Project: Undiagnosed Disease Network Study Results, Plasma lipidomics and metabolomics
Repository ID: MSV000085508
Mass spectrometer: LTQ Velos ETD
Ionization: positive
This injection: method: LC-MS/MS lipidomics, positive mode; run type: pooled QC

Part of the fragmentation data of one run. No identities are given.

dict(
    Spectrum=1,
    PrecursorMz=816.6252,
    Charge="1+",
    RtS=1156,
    mz=[184.0045, 502.2986, 503.5430, 504.3331, 505.2785, 506.3023, 526.3064, 550.2687, 663.7058, 674.7515, 675.5277, 757.4667, 758.4996, 773.4274],
    intensity=[999, 42, 22, 97, 49, 48, 21, 147, 30, 128, 126, 93, 110, 27]
)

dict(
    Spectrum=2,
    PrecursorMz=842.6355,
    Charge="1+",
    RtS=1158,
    mz=[146.0007, 146.9817, 174.2267, 181.1769, 184.0732, 240.1435, 260.0613, 269.1727, 322.0108, 440.9948, 637.5210, 659.5000, 681.6082, 729.5625, 743.6327, 783.4992, 798.6877, 832.8805],
    intensity=[39, 434, 43, 48, 686, 44, 38, 45, 43, 41, 133, 999, 48, 46, 48, 92, 47, 50]
)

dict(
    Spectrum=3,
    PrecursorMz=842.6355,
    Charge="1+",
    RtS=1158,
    mz=[183.9647, 659.4963, 783.3729, 784.5614, 824.5428, 830.5825],
    intensity=[28, 130, 999, 515, 20, 23]
)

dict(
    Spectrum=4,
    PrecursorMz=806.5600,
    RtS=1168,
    mz=[146.9818, 184.0733, 491.2540, 601.5195, 623.5013, 747.4935, 806.5670],
    intensity=[451, 42, 25, 254, 999, 619, 376]
)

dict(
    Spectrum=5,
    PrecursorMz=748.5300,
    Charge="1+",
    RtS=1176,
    mz=[184.0052, 266.2162, 364.2388, 385.2068, 607.4698, 623.4774, 624.4681, 730.4533],
    intensity=[53, 42, 999, 381, 31, 56, 72, 130]
)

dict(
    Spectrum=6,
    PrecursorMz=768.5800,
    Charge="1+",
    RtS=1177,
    mz=[184.0088, 185.0023, 185.9791, 481.2668, 526.2645, 527.2886, 528.3056, 585.5070, 709.4172],
    intensity=[999, 220, 72, 23, 40, 82, 36, 23, 111]
)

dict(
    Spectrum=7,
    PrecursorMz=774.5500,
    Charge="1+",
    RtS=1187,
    mz=[183.9633, 184.9495, 292.2156, 385.1786, 390.1833, 520.2422, 633.3729, 650.5424, 756.3980],
    intensity=[87, 23, 22, 340, 999, 21, 47, 24, 123]
)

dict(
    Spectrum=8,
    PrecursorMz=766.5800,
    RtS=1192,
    mz=[184.0028, 526.2837, 625.4612, 706.4701, 707.4634],
    intensity=[190, 23, 999, 195, 107]
)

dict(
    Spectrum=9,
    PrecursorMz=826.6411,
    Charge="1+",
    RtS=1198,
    mz=[183.9179, 462.3183, 464.2841, 520.3253, 603.4934, 643.4594, 674.3370, 681.7351, 685.5090, 705.3401, 766.5085, 767.3818, 768.5129, 783.0486, 794.5058, 795.6467, 808.7095, 817.3589],
    intensity=[64, 93, 69, 143, 396, 98, 75, 65, 89, 87, 109, 999, 392, 83, 130, 99, 114, 75]
)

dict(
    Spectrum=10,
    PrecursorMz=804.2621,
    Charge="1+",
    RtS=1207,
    mz=[237.0604, 311.0713, 533.0397, 754.2458, 755.1716],
    intensity=[233, 27, 41, 104, 999]
)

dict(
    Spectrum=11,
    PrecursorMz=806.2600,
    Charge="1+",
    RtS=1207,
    mz=[146.9818, 163.0603, 184.0731, 223.0639, 237.0794, 238.0799, 239.0759, 311.0981, 312.0992, 313.0953, 623.5018],
    intensity=[33, 31, 57, 29, 999, 267, 260, 61, 22, 28, 66]
)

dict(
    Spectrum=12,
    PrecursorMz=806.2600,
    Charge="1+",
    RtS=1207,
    mz=[237.0465, 238.0550, 239.0477, 535.1085, 623.4452, 747.4604, 755.6149, 756.3563, 757.1423],
    intensity=[154, 57, 59, 23, 26, 134, 27, 172, 999]
)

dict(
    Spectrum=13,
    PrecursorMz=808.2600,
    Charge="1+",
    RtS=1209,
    mz=[146.9814, 163.0603, 184.0732, 223.0640, 237.0794, 238.0798, 239.0759, 240.0769, 241.0732, 311.0972, 312.0999, 313.0953, 624.5031],
    intensity=[41, 44, 330, 24, 999, 484, 704, 140, 46, 41, 28, 54, 75]
)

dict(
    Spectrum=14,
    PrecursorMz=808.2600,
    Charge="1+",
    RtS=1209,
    mz=[237.0806, 238.0799, 239.1071, 624.5519, 748.4753, 749.5434, 757.1618, 758.5439, 759.1950],
    intensity=[97, 68, 75, 26, 120, 35, 28, 287, 999]
)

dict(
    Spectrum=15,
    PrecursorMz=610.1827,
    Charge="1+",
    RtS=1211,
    mz=[147.0658, 149.0450, 221.0846, 225.0432, 239.0954, 266.9993, 281.0516, 285.0100, 299.0621, 326.9662, 344.9773, 355.0703, 356.0706, 400.9850, 415.0374, 418.9955, 489.0564],
    intensity=[49, 153, 331, 22, 90, 114, 213, 207, 136, 29, 36, 999, 85, 160, 112, 45, 27]
)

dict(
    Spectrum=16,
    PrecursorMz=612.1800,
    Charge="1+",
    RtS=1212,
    mz=[149.0448, 221.0844, 222.0851, 223.0808, 239.0950, 266.9986, 281.0511, 282.0520, 283.0485, 285.0098, 287.0071, 299.0612, 301.0593, 355.0700, 356.0703, 357.0675, 402.9821, 417.0343],
    intensity=[235, 369, 104, 146, 97, 106, 204, 88, 152, 201, 123, 132, 87, 632, 436, 999, 202, 145]
)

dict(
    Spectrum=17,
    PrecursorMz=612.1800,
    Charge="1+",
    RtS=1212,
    mz=[221.0765, 281.0474, 283.0468, 355.0634, 356.0834, 357.0515, 371.0622, 372.1136, 373.0775, 579.1058, 595.0822],
    intensity=[42, 47, 37, 589, 421, 999, 27, 20, 53, 91, 42]
)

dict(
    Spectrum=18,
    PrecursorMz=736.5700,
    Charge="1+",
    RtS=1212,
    mz=[124.9999, 184.0734, 185.0770, 186.0778],
    intensity=[31, 999, 248, 103]
)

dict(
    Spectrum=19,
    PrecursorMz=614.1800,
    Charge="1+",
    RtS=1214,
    mz=[149.0448, 151.0416, 221.0842, 222.0848, 223.0807, 268.9964, 281.0513, 283.0482, 287.0065, 301.0591, 355.0702, 356.0704, 357.0673, 358.0676, 359.0652, 402.9812, 404.9803, 419.0327],
    intensity=[188, 105, 262, 128, 254, 112, 96, 211, 211, 137, 201, 282, 999, 461, 617, 115, 156, 120]
)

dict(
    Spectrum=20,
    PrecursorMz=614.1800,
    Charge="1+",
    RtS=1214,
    mz=[220.9960, 222.0959, 223.0777, 281.0168, 282.9797, 285.0923, 355.0002, 355.9887, 356.9906, 357.9942, 358.9695, 373.0106, 374.1586, 374.9913, 580.9168, 597.0599],
    intensity=[27, 27, 30, 23, 48, 26, 196, 290, 999, 421, 612, 29, 23, 32, 100, 43]
)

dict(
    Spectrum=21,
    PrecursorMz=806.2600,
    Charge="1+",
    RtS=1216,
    mz=[163.0608, 184.0730, 223.0635, 237.0793, 238.0798, 239.0758, 311.0981, 312.0982, 313.0943],
    intensity=[31, 41, 31, 999, 280, 280, 64, 21, 29]
)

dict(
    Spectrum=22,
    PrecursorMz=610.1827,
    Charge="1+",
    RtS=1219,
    mz=[147.0656, 149.0449, 221.0845, 225.0430, 239.0953, 266.9991, 281.0514, 285.0099, 299.0619, 326.9662, 344.9772, 355.0702, 400.9847, 415.0372, 418.9955, 489.0554],
    intensity=[52, 143, 306, 21, 89, 106, 204, 206, 131, 29, 35, 999, 142, 108, 35, 25]
)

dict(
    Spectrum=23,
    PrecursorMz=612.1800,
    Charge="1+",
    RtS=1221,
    mz=[149.0450, 221.0844, 222.0845, 223.0810, 239.0947, 266.9984, 268.9951, 281.0512, 283.0487, 285.0100, 287.0066, 299.0612, 301.0588, 355.0697, 356.0706, 357.0675, 402.9820, 417.0343],
    intensity=[215, 349, 91, 139, 95, 102, 90, 172, 150, 186, 132, 115, 118, 582, 347, 999, 198, 141]
)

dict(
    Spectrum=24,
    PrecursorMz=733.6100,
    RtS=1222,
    mz=[184.0732, 185.0769, 186.0776],
    intensity=[999, 268, 115]
)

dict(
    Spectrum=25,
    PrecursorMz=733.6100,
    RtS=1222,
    mz=[184.0538, 185.0279, 186.0372, 715.5867],
    intensity=[999, 306, 120, 226]
)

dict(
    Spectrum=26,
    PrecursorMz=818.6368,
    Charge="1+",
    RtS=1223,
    mz=[184.0085, 677.6211, 690.0731, 758.7333, 759.5121, 760.5738],
    intensity=[235, 37, 60, 36, 311, 999]
)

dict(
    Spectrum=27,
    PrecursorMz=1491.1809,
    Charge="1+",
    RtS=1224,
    mz=[713.5105, 731.4596, 745.5510, 760.4498, 774.4142, 943.4508],
    intensity=[22, 512, 36, 819, 70, 999]
)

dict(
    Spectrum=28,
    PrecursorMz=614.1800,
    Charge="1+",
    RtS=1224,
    mz=[149.0451, 151.0412, 221.0840, 222.0839, 223.0807, 268.9958, 281.0527, 283.0484, 285.0096, 286.0117, 287.0071, 301.0582, 355.0692, 356.0698, 357.0674, 358.0672, 359.0656, 402.9818],
    intensity=[280, 137, 276, 146, 334, 209, 149, 224, 167, 136, 394, 199, 183, 193, 999, 414, 629, 153]
)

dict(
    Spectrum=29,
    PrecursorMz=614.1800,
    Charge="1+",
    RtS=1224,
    mz=[223.0673, 281.0049, 283.0570, 284.0234, 354.9948, 356.0045, 356.9953, 358.0033, 358.9942, 373.0298, 374.1898, 375.1330, 581.0560, 597.0428],
    intensity=[41, 26, 36, 22, 171, 232, 999, 430, 682, 54, 25, 52, 86, 65]
)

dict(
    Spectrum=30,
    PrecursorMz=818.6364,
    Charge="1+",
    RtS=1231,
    mz=[183.9547, 552.4211, 553.4046, 675.9645, 758.5344, 759.5339, 760.5775],
    intensity=[353, 63, 32, 20, 54, 225, 999]
)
